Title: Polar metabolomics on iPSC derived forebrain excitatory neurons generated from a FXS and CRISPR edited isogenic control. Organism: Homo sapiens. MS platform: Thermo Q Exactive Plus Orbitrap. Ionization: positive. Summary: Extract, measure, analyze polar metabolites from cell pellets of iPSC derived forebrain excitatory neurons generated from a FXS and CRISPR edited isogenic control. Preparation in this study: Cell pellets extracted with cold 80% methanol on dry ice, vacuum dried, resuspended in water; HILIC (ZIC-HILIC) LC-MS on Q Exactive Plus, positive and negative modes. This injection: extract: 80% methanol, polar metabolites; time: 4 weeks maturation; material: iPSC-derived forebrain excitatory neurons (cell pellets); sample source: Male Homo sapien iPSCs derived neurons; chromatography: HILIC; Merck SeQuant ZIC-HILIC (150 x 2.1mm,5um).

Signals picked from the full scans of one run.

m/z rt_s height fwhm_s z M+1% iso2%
330.059 185 5.2e4 32 - - -
165.139 185 5.0e4 26 - - -
222.098 185 4.6e4 27 - - -
269.211 185 4.5e4 22 - - -
173.082 185 3.6e4 7 - - -
136.112 185 3.4e4 12 - - -
81.070 185 3.2e4 14 - - -
171.185 187 1.4e5 33 - - -
114.111 187 4.1e4 51 - - -
208.154 190 1.6e5 27 - - -
232.154 190 6.2e4 29 - - -
197.021 190 6.0e4 10 - - -
102.055 190 3.7e4 9 - - -
118.091 191 6.2e4 13 - - -
172.170 193 4.1e4 14 - - -
171.138 193 3.6e4 12 - - -
79.022 194 6.0e4 20 - - -
137.107 194 4.9e4 42 - - -
240.123 194 4.0e4 12 - - -
212.087 194 3.9e4 32 - - -
812.613 194 3.5e4 13 - - -
355.063 195 3.8e5 16 - - -
284.197 195 8.5e4 59 - - -
196.119 195 5.9e4 22 - - -
250.107 197 2.1e5 30 - - -
186.222 197 1.2e5 23 - - -
124.053 197 7.8e4 11 - - -
202.144 197 6.3e4 39 - - -
405.322 198 1.3e5 29 - - -
131.126 198 5.3e4 29 - - -
159.149 198 4.8e4 78 - - -
85.040 198 4.2e4 19 - - -
235.119 198 4.2e4 24 - - -
230.139 198 3.8e4 22 - - -
198.124 198 3.5e4 13 - - -
188.128 200 8.7e4 40 - - -
356.066 200 6.7e4 17 - - -
152.107 200 5.3e4 40 - - -
173.128 200 4.8e4 35 - - -
112.040 200 4.8e4 42 - - -
